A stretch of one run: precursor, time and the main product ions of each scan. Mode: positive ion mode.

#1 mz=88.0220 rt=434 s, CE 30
56.051 = 4
69.071 = 6
70.066 = 100
72.999 = 8

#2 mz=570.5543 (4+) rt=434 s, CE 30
175.089 = 20
218.150 = 24
292.167 = 14
369.690 = 35
378.201 = 75
378.704 = 16
392.202 = 37
392.703 = 21
484.728 = 15
491.292 = 16
493.240 = 58
493.738 = 31
541.801 = 15
542.771 = 38
543.275 = 18
646.334 = 100
647.335 = 24
783.388 = 34

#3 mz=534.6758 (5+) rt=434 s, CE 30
187.144 = 100
190.179 = 43
495.784 = 42
608.327 = 54
636.690 = 58
645.698 = 66
669.377 = 50
707.709 = 92
761.044 = 83
761.383 = 78
920.679 = 46
1061.083 = 50
1319.904 = 53

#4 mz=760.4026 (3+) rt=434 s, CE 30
378.201 = 73
378.704 = 29
392.201 = 70
392.703 = 29
441.732 = 30
493.236 = 100
493.733 = 48
494.238 = 17
528.776 = 20
534.262 = 16
542.771 = 42
543.263 = 23
646.338 = 48
783.388 = 37
784.387 = 15
1082.581 = 25
1083.595 = 15
1397.777 = 17

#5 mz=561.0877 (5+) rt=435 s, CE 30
226.118 = 20
551.044 = 18
625.310 = 28
664.347 = 14
668.606 = 20
676.810 = 100
677.313 = 80
677.817 = 23
682.697 = 14
683.018 = 15
688.365 = 29
689.034 = 15
734.046 = 30
734.385 = 18
734.725 = 23
740.860 = 50
741.362 = 36
823.752 = 14

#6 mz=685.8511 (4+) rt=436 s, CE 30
261.144 = 94
632.008 = 48
669.377 = 51
669.706 = 41
693.048 = 47
693.395 = 41
731.393 = 46
731.731 = 46
732.051 = 43
785.075 = 57
785.409 = 59
790.402 = 36
790.760 = 79
791.076 = 49
827.414 = 100
827.751 = 86
828.096 = 80
839.952 = 49

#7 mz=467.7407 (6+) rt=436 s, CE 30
226.118 = 17
326.190 = 17
334.701 = 20
370.224 = 16
378.215 = 45
404.731 = 19
413.734 = 100
414.239 = 48
414.736 = 18
435.745 = 20
479.255 = 58
479.766 = 19
676.814 = 47
677.315 = 25
732.370 = 15
740.865 = 19
741.362 = 17
741.860 = 16

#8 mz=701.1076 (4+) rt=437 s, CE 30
676.811 = 85
677.309 = 65
677.817 = 37
688.365 = 37
688.691 = 31
734.046 = 59
734.383 = 93
734.725 = 44
740.863 = 100
741.356 = 74
805.407 = 28
823.079 = 27
861.939 = 49
862.444 = 41
891.125 = 31
1032.024 = 84
1032.535 = 53
1033.032 = 53

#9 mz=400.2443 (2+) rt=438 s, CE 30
70.066 = 6
70.883 = 13
72.082 = 39
86.097 = 51
94.498 = 6
110.072 = 7
120.081 = 100
129.102 = 14
175.107 = 7
209.140 = 6
233.163 = 35
237.134 = 30
238.135 = 7
312.165 = 21
336.205 = 8
365.228 = 11
464.303 = 6
539.322 = 11

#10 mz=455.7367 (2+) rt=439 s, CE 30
70.066 = 23
84.082 = 72
101.108 = 6
120.081 = 14
129.102 = 100
130.106 = 4
166.087 = 7
226.156 = 35
227.157 = 4
231.151 = 5
294.181 = 11
295.098 = 4
391.238 = 16
392.143 = 4
405.218 = 5
503.217 = 5
520.241 = 11
521.246 = 4

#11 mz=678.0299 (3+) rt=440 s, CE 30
186.124 = 40
225.099 = 100
235.111 = 19
290.160 = 31
302.160 = 20
562.305 = 42
562.646 = 21
594.329 = 25
736.372 = 25
778.916 = 31
779.431 = 22
787.417 = 26
787.921 = 21
822.475 = 22
834.965 = 23
890.999 = 20
1049.508 = 41
1051.542 = 20

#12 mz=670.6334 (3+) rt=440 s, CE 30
148.060 = 74
188.075 = 42
233.097 = 100
234.122 = 41
241.083 = 95
258.110 = 73
259.092 = 64
261.089 = 54
376.117 = 75
406.163 = 29
674.316 = 35
720.321 = 32
723.338 = 35
760.348 = 30
794.358 = 49
794.868 = 34
874.385 = 35
1114.521 = 30

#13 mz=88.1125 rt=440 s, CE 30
56.051 = 5
70.066 = 100
72.045 = 3
72.999 = 9

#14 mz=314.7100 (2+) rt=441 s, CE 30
69.071 = 9
69.741 = 12
71.087 = 4
86.097 = 100
87.100 = 4
89.060 = 9
133.086 = 8
167.107 = 4
199.181 = 9
209.117 = 5
251.128 = 7
254.125 = 4
261.113 = 5
289.159 = 9
402.248 = 30
403.244 = 5
515.327 = 40
516.337 = 6

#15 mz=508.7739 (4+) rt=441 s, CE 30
148.041 = 21
186.124 = 44
198.301 = 20
225.099 = 46
235.111 = 23
348.069 = 38
410.025 = 100
428.041 = 38
520.412 = 20
562.305 = 29
572.794 = 27
582.298 = 32
638.354 = 33
938.473 = 27
1049.540 = 25
1050.541 = 37
1162.605 = 27

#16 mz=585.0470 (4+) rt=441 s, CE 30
174.371 = 23
215.102 = 32
217.082 = 33
227.066 = 100
258.110 = 43
276.156 = 55
288.122 = 45
316.115 = 74
414.816 = 31
552.926 = 42
553.926 = 40
608.626 = 31
774.931 = 53
868.966 = 42
926.482 = 55
926.991 = 73
1546.408 = 39
1661.528 = 41

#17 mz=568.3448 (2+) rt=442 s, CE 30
86.097 = 100
106.051 = 5
129.102 = 9
199.180 = 17
219.134 = 14
227.176 = 7
445.284 = 23
445.784 = 7
450.281 = 5
459.277 = 6
474.321 = 5
673.370 = 5
691.392 = 13
776.468 = 5
786.454 = 7
804.483 = 16
889.563 = 6
917.572 = 13

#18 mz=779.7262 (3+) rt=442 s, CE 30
227.067 = 52
245.076 = 19
276.156 = 20
288.122 = 32
316.115 = 100
317.120 = 14
387.150 = 41
404.252 = 11
424.850 = 9
774.481 = 11
868.966 = 14
917.481 = 10
926.482 = 23
926.991 = 17
976.020 = 13
976.512 = 18
1219.707 = 14
1291.667 = 9

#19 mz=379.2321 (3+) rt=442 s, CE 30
86.097 = 100
87.100 = 8
89.697 = 6
106.051 = 33
129.104 = 5
147.172 = 6
152.672 = 5
158.183 = 6
199.181 = 12
243.573 = 5
457.796 = 6
473.959 = 5
507.560 = 6
578.307 = 6
593.492 = 6
616.259 = 6
804.476 = 7
898.181 = 7

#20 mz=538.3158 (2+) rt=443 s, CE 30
84.081 = 19
90.056 = 15
94.434 = 7
120.081 = 100
129.102 = 56
171.747 = 7
177.102 = 20
186.124 = 27
237.121 = 8
249.017 = 8
267.184 = 8
285.195 = 13
320.728 = 8
387.233 = 7
409.279 = 7
512.354 = 10
839.491 = 13
916.639 = 7

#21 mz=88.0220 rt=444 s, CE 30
56.051 = 4
69.071 = 8
70.066 = 100
72.999 = 9

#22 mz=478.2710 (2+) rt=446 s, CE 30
84.081 = 16
120.081 = 100
129.102 = 53
175.120 = 17
176.107 = 52
216.135 = 12
221.129 = 36
231.114 = 13
302.185 = 9
310.695 = 12
354.216 = 10
404.741 = 13
492.296 = 70
493.302 = 17
620.387 = 27
707.426 = 67
708.424 = 18
808.457 = 18

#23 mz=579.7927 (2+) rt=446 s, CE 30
84.081 = 12
86.097 = 45
110.072 = 8
120.081 = 100
129.102 = 36
134.045 = 13
209.140 = 10
233.164 = 49
237.134 = 27
245.076 = 24
347.221 = 9
365.228 = 13
464.293 = 9
625.385 = 9
636.340 = 9
671.270 = 24
770.328 = 12
898.411 = 14

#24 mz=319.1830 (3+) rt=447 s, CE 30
72.082 = 9
84.082 = 11
86.097 = 10
120.081 = 100
121.084 = 6
129.102 = 32
159.114 = 5
161.093 = 5
175.120 = 6
176.107 = 6
187.108 = 6
216.135 = 5
219.134 = 12
302.185 = 5
322.188 = 7
492.296 = 30
493.293 = 8
620.386 = 6

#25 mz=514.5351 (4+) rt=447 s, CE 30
199.181 = 20
562.343 = 10
570.849 = 13
571.341 = 11
571.820 = 23
572.326 = 18
572.820 = 10
628.362 = 33
628.855 = 26
629.364 = 11
684.901 = 99
685.409 = 100
685.906 = 21
686.400 = 16
733.443 = 18
741.956 = 12
797.467 = 19
1706.887 = 12

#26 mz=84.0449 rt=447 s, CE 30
55.055 = 4
56.051 = 18
56.965 = 1
69.939 = 2
71.953 = 1
84.045 = 100

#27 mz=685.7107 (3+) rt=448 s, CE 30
199.181 = 15
455.188 = 17
570.845 = 20
571.356 = 14
571.820 = 11
628.854 = 12
733.425 = 12
741.937 = 11
783.451 = 11
790.400 = 14
797.464 = 30
797.961 = 26
903.485 = 14
903.974 = 14
911.997 = 100
912.491 = 94
912.991 = 40
913.484 = 15

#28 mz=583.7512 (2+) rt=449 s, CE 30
84.045 = 13
86.097 = 100
87.056 = 16
129.102 = 18
136.076 = 79
141.067 = 17
159.077 = 12
165.054 = 25
173.057 = 10
182.082 = 26
186.088 = 20
187.071 = 19
229.118 = 10
262.072 = 11
279.100 = 20
288.085 = 10
296.124 = 13
551.916 = 23

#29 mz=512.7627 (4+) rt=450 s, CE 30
158.059 = 36
175.118 = 37
288.206 = 41
296.260 = 43
337.171 = 37
425.266 = 51
454.277 = 41
518.279 = 77
554.273 = 61
554.768 = 51
625.340 = 100
783.409 = 66

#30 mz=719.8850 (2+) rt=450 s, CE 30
185.164 = 66
213.088 = 39
216.099 = 18
245.076 = 20
288.118 = 100
798.415 = 72
799.421 = 23
897.468 = 20
944.446 = 18
945.465 = 17
1011.535 = 21
1112.547 = 17
1123.666 = 71
1124.671 = 37
1151.651 = 20
1209.589 = 15
1226.623 = 41
1227.610 = 23

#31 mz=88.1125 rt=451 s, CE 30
56.050 = 4
70.066 = 100
72.999 = 9

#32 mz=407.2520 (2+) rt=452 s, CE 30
72.082 = 56
84.082 = 8
86.097 = 52
110.072 = 8
120.081 = 100
129.102 = 22
189.122 = 13
209.140 = 8
233.164 = 42
237.134 = 39
326.185 = 15
336.205 = 9
365.234 = 8
378.222 = 6
478.314 = 12
553.333 = 10
680.705 = 7
730.457 = 8

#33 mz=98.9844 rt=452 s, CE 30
53.039 = 1
55.055 = 1
56.051 = 1
70.066 = 1
71.050 = 2
72.045 = 1
81.071 = 1
83.086 = 1
98.984 = 100

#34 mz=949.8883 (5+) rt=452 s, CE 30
355.160 = 28
403.228 = 26
722.874 = 32
826.427 = 27
916.371 = 26
977.521 = 31
1003.507 = 26
1025.862 = 25
1031.521 = 28
1042.508 = 26
1101.577 = 36
1101.913 = 27
1170.612 = 31
1369.708 = 29
1444.724 = 100
1445.713 = 74
1446.754 = 30
1465.776 = 29

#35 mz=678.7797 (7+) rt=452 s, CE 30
403.228 = 23
442.235 = 24
543.274 = 20
544.215 = 21
585.250 = 56
649.835 = 25
685.360 = 24
714.356 = 28
716.278 = 22
722.874 = 100
723.371 = 75
723.870 = 22
773.901 = 22
785.404 = 22
787.318 = 20
789.365 = 20
907.800 = 21
916.363 = 32

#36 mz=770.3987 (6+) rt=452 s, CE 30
544.213 = 42
649.842 = 34
656.364 = 43
658.839 = 100
659.340 = 88
661.320 = 48
773.909 = 33
774.399 = 49
785.409 = 41
821.424 = 38
875.465 = 37
916.375 = 46
950.809 = 32
1004.508 = 34
1042.513 = 39
1170.616 = 39
1316.684 = 69
1317.683 = 53

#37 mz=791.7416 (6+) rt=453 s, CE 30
403.227 = 36
585.243 = 29
643.303 = 33
714.359 = 38
722.872 = 100
723.370 = 77
723.867 = 30
773.902 = 32
774.147 = 30
789.384 = 44
827.936 = 32
828.426 = 33
907.466 = 46
916.365 = 47
1003.507 = 33
1042.501 = 33
1444.722 = 43
1445.707 = 31

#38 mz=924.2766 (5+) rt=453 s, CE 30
658.841 = 27
659.337 = 14
661.319 = 15
774.393 = 18
826.424 = 19
826.692 = 17
875.440 = 16
916.369 = 15
1004.473 = 13
1042.506 = 16
1062.559 = 30
1062.822 = 16
1101.913 = 15
1170.612 = 23
1171.605 = 13
1316.679 = 100
1317.681 = 53
1318.684 = 27

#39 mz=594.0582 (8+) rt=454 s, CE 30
386.201 = 31
403.226 = 44
442.233 = 38
525.264 = 26
532.273 = 29
543.273 = 37
585.250 = 100
628.375 = 27
643.308 = 37
656.365 = 50
714.357 = 36
716.295 = 39
722.874 = 57
723.368 = 41
785.409 = 43
787.318 = 26
907.471 = 36
916.362 = 30

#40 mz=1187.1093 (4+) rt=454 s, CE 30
355.158 = 28
403.227 = 29
1101.575 = 35
1101.922 = 35
1170.610 = 29
1360.713 = 32
1444.722 = 100
1445.712 = 69
1446.755 = 31
1458.780 = 48
1459.097 = 70
1459.415 = 53
1459.785 = 36
1465.253 = 27
1465.781 = 43
1466.260 = 36
1654.872 = 35
1655.885 = 33

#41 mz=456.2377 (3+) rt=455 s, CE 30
103.055 = 4
120.081 = 100
121.084 = 7
129.102 = 15
131.395 = 3
166.087 = 11
177.572 = 4
191.118 = 8
219.113 = 4
227.102 = 7
244.129 = 6
307.684 = 4
331.221 = 3
334.139 = 4
395.643 = 3
414.239 = 4
509.267 = 4
561.294 = 9

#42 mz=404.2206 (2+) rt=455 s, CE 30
70.066 = 75
71.086 = 10
84.045 = 52
86.097 = 66
97.029 = 19
97.735 = 15
101.072 = 22
110.072 = 28
132.102 = 41
197.128 = 21
209.140 = 28
237.134 = 53
243.134 = 9
318.194 = 74
323.139 = 10
336.204 = 100
337.207 = 12
548.282 = 12

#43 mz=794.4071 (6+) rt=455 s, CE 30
403.229 = 43
714.362 = 34
722.875 = 98
723.379 = 100
737.396 = 32
773.643 = 49
774.134 = 34
789.370 = 51
802.165 = 32
828.435 = 41
830.929 = 36
874.802 = 37
913.462 = 52
955.834 = 32
956.507 = 33
958.530 = 37
1170.617 = 31
1444.724 = 39

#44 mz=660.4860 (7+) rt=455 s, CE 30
336.819 = 17
497.232 = 30
515.259 = 17
544.213 = 22
585.254 = 59
635.336 = 19
658.841 = 100
716.304 = 26
846.478 = 21
875.465 = 26
916.375 = 27
951.171 = 21
1102.757 = 21
2362.252 = 24

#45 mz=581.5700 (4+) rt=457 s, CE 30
171.113 = 34
199.109 = 29
230.151 = 39
233.150 = 32
262.116 = 29
366.211 = 49
460.221 = 30
470.252 = 35
479.259 = 50
552.790 = 35
574.318 = 40
609.810 = 35
610.325 = 37
731.412 = 100
732.426 = 36
759.407 = 96
760.407 = 33
806.471 = 33

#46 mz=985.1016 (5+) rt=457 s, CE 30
355.160 = 57
417.246 = 40
729.876 = 48
841.918 = 39
937.492 = 55
953.484 = 52
971.294 = 64
971.696 = 43
974.691 = 51
975.124 = 47
989.490 = 51
1017.527 = 45
1042.513 = 66
1120.829 = 38
1137.563 = 60
1170.617 = 60
1458.731 = 100
1459.735 = 89

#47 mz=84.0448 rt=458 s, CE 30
55.055 = 3
56.050 = 18
56.965 = 1
71.952 = 1
84.045 = 100

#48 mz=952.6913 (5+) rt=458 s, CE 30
355.159 = 36
729.870 = 39
803.389 = 35
826.421 = 35
907.464 = 32
977.519 = 45
1031.866 = 39
1042.501 = 34
1101.569 = 45
1101.915 = 35
1170.609 = 42
1281.640 = 35
1298.644 = 32
1369.699 = 39
1458.729 = 100
1459.734 = 69
1460.737 = 33
1465.781 = 40

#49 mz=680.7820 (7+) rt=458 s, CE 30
417.247 = 29
442.234 = 34
544.208 = 26
585.248 = 70
649.839 = 32
656.367 = 32
685.358 = 41
685.851 = 28
716.298 = 42
721.366 = 35
729.873 = 100
730.382 = 73
730.886 = 33
769.412 = 27
773.906 = 33
785.410 = 31
907.807 = 28
916.361 = 37

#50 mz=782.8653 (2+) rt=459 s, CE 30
136.075 = 45
237.085 = 26
262.073 = 43
279.095 = 40
296.124 = 42
585.294 = 88
586.304 = 27
698.389 = 41
813.421 = 100
814.413 = 34
985.458 = 75
986.459 = 35
1042.478 = 33
1142.528 = 28
1170.539 = 98
1171.531 = 49
1241.612 = 49
1242.604 = 34

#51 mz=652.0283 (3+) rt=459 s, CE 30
199.181 = 8
230.078 = 7
570.847 = 17
571.353 = 7
571.810 = 10
628.355 = 11
628.870 = 7
676.396 = 9
684.900 = 100
685.409 = 72
685.903 = 31
733.424 = 7
741.937 = 7
797.463 = 11
797.958 = 9
798.472 = 7
911.996 = 10
912.494 = 8

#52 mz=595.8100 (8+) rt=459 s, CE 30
344.130 = 30
417.243 = 35
424.219 = 25
442.233 = 32
543.275 = 24
546.290 = 28
585.248 = 100
628.362 = 25
640.839 = 23
656.362 = 42
716.297 = 30
721.372 = 30
729.874 = 39
730.383 = 31
785.405 = 32
787.333 = 22
869.112 = 24
916.375 = 26

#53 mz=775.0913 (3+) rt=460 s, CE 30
171.113 = 24
199.109 = 28
230.151 = 35
460.221 = 25
470.251 = 38
574.331 = 30
609.824 = 34
610.325 = 29
659.356 = 27
731.408 = 64
732.426 = 26
759.408 = 100
760.427 = 30
806.471 = 32
905.528 = 31
1006.590 = 49
1007.565 = 28
1219.666 = 35

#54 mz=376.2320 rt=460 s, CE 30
97.029 = 51
104.053 = 34
139.075 = 41
169.087 = 100
172.068 = 41
244.089 = 37

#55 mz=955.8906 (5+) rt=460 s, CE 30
417.246 = 48
729.876 = 53
913.462 = 36
1017.527 = 42
1030.863 = 41
1031.522 = 39
1036.853 = 38
1042.513 = 49
1061.837 = 36
1106.553 = 38
1106.902 = 59
1107.251 = 58
1170.616 = 45
1370.717 = 39
1441.759 = 37
1458.718 = 100
1459.739 = 89
1460.794 = 39

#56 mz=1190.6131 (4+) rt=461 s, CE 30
355.159 = 32
417.244 = 32
1031.522 = 32
1101.575 = 37
1101.919 = 34
1170.614 = 32
1351.712 = 32
1360.197 = 31
1361.716 = 32
1369.701 = 31
1458.729 = 100
1459.733 = 66
1463.443 = 41
1463.762 = 60
1464.081 = 40
1464.453 = 32
1465.781 = 56
1668.877 = 35

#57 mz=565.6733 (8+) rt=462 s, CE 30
327.204 = 24
530.197 = 22
560.312 = 43
569.257 = 100
570.267 = 27
671.365 = 32
679.862 = 64
680.367 = 71
689.357 = 81
690.357 = 29
773.317 = 27
802.436 = 40
903.483 = 67
904.495 = 27
1032.528 = 71
1033.536 = 29
1358.719 = 36
1359.761 = 22

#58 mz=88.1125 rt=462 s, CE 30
56.051 = 4
69.071 = 4
70.066 = 100
72.999 = 9

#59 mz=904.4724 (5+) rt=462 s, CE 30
679.860 = 47
680.365 = 34
689.357 = 43
802.444 = 32
886.369 = 39
1032.527 = 60
1033.533 = 33
1041.299 = 28
1041.554 = 63
1041.809 = 77
1042.064 = 71
1042.288 = 52
1042.543 = 31
1150.630 = 28
1174.308 = 38
1174.614 = 33
1358.715 = 100
1359.712 = 72

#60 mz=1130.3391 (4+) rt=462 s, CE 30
1032.525 = 15
1266.673 = 18
1274.360 = 16
1318.038 = 16
1330.701 = 15
1358.713 = 100
1359.709 = 70
1360.757 = 27
1382.729 = 22
1383.071 = 21
1388.060 = 24
1388.404 = 70
1388.747 = 100
1389.091 = 70
1389.386 = 46
1389.730 = 30
1403.243 = 19
1403.741 = 16

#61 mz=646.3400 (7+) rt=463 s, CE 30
530.194 = 34
560.321 = 44
569.258 = 87
580.820 = 31
679.861 = 100
680.366 = 75
680.869 = 29
689.356 = 89
773.312 = 40
802.441 = 52
886.365 = 76
887.367 = 32
903.486 = 75
904.492 = 37
1032.526 = 83
1033.533 = 40
1358.716 = 58
1359.712 = 37

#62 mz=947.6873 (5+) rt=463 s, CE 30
787.915 = 47
788.397 = 32
905.441 = 45
944.498 = 28
944.690 = 33
947.699 = 34
1091.312 = 27
1095.324 = 40
1095.565 = 89
1095.806 = 100
1096.081 = 93
1096.322 = 61
1096.563 = 36
1119.577 = 31
1246.686 = 28
1248.604 = 31
1574.819 = 52
1575.827 = 38

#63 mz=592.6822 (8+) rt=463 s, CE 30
519.287 = 43
530.196 = 23
569.259 = 96
570.264 = 25
648.333 = 33
688.857 = 29
689.354 = 25
773.313 = 31
776.383 = 43
787.897 = 100
788.400 = 85
788.903 = 43
905.445 = 67
906.426 = 26
1018.508 = 29
1119.582 = 43
1248.611 = 41
1249.613 = 23

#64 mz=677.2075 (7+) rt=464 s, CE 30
519.285 = 30
530.193 = 21
569.257 = 49
648.332 = 20
688.856 = 23
773.311 = 28
776.382 = 33
787.916 = 100
788.399 = 76
788.902 = 35
886.367 = 54
887.360 = 23
905.445 = 48
906.424 = 21
1018.509 = 23
1119.579 = 34
1120.576 = 20
1248.607 = 29

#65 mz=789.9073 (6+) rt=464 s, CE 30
519.286 = 28
569.259 = 23
773.312 = 24
776.385 = 30
787.898 = 100
788.402 = 85
886.371 = 77
887.365 = 32
905.422 = 48
906.430 = 24
917.505 = 24
934.990 = 30
935.261 = 29
935.505 = 28
1018.512 = 24
1119.582 = 34
1248.613 = 30
1574.829 = 28

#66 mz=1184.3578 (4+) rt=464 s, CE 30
1310.665 = 19
1346.395 = 20
1346.724 = 19
1374.715 = 23
1389.726 = 20
1403.238 = 22
1454.400 = 19
1454.769 = 24
1455.084 = 25
1460.099 = 32
1460.416 = 86
1460.734 = 100
1461.104 = 95
1461.422 = 58
1461.740 = 31
1574.816 = 95
1575.823 = 73
1576.829 = 30

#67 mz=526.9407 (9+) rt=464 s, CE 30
456.204 = 71
519.286 = 56
569.255 = 62
624.804 = 37
648.333 = 49
688.857 = 48
739.370 = 45
773.312 = 38
776.383 = 67
787.895 = 100
788.398 = 78
788.903 = 50
905.449 = 84
906.424 = 33
1018.503 = 34
1119.577 = 65
1120.568 = 36
1248.600 = 42

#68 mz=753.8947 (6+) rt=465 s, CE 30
530.195 = 28
560.322 = 29
569.258 = 36
679.861 = 83
680.366 = 60
689.357 = 63
773.312 = 38
802.443 = 41
880.991 = 28
881.242 = 28
886.369 = 100
887.361 = 39
903.486 = 69
904.490 = 32
1032.526 = 65
1033.533 = 35
1358.715 = 75
1359.715 = 50

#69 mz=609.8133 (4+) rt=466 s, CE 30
187.071 = 45
189.087 = 40
215.102 = 27
227.066 = 100
229.118 = 35
230.151 = 29
245.076 = 34
288.122 = 40
316.115 = 78
387.153 = 45
824.470 = 25
868.481 = 38
918.510 = 44
976.020 = 29
976.512 = 50
1318.767 = 30
1319.767 = 25
2041.854 = 25

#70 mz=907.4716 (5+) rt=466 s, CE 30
679.863 = 58
687.373 = 48
689.360 = 55
895.481 = 36
903.489 = 40
904.495 = 60
909.078 = 43
1032.529 = 68
1038.915 = 35
1045.296 = 43
1045.552 = 76
1046.054 = 100
1046.547 = 55
1174.654 = 53
1358.724 = 93
1359.713 = 62
1372.741 = 62
1373.755 = 35

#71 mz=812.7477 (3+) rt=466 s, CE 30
189.087 = 9
227.067 = 39
245.076 = 20
288.118 = 20
316.115 = 100
317.120 = 18
375.226 = 11
387.153 = 42
388.160 = 11
873.527 = 11
875.490 = 13
918.510 = 15
976.020 = 18
976.541 = 10
977.004 = 14
1026.046 = 10
1027.044 = 10
1319.767 = 12

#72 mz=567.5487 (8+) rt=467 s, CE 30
317.232 = 37
346.822 = 22
569.262 = 100
570.254 = 29
574.331 = 40
575.325 = 26
587.828 = 24
671.369 = 28
680.368 = 52
686.878 = 82
687.373 = 29
703.372 = 43
917.508 = 51
918.510 = 50
1046.547 = 37
1047.543 = 31
1298.074 = 26
1509.088 = 25

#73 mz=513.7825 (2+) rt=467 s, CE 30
71.768 = 8
72.082 = 38
86.097 = 100
129.102 = 8
143.117 = 9
157.134 = 47
175.120 = 8
185.128 = 59
425.249 = 11
442.279 = 44
443.277 = 9
628.350 = 60
629.349 = 12
743.362 = 48
744.358 = 17
842.437 = 33
843.450 = 13
913.474 = 25

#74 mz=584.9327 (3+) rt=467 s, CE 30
121.084 = 30
166.087 = 82
188.073 = 61
200.071 = 28
201.123 = 26
221.092 = 21
233.096 = 100
244.093 = 22
246.075 = 42
261.089 = 48
263.103 = 36
280.128 = 28
376.117 = 40
729.334 = 22
985.489 = 23
986.457 = 23
1114.520 = 32
1117.491 = 22

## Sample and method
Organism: Homo sapiens
MS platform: Agilent 6545 QTOF
Preparation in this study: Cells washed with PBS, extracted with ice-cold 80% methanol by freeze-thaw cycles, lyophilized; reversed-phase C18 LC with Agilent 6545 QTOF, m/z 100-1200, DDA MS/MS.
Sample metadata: material: breast cancer cells; strain: MDA-MB-231; genotype: control (empty vector); extract: 80% methanol; chromatography: Reversed phase; Agilent InfityLab Poroshell 120 SB-C18 (100 x 2.1mm, 2.7um)
Data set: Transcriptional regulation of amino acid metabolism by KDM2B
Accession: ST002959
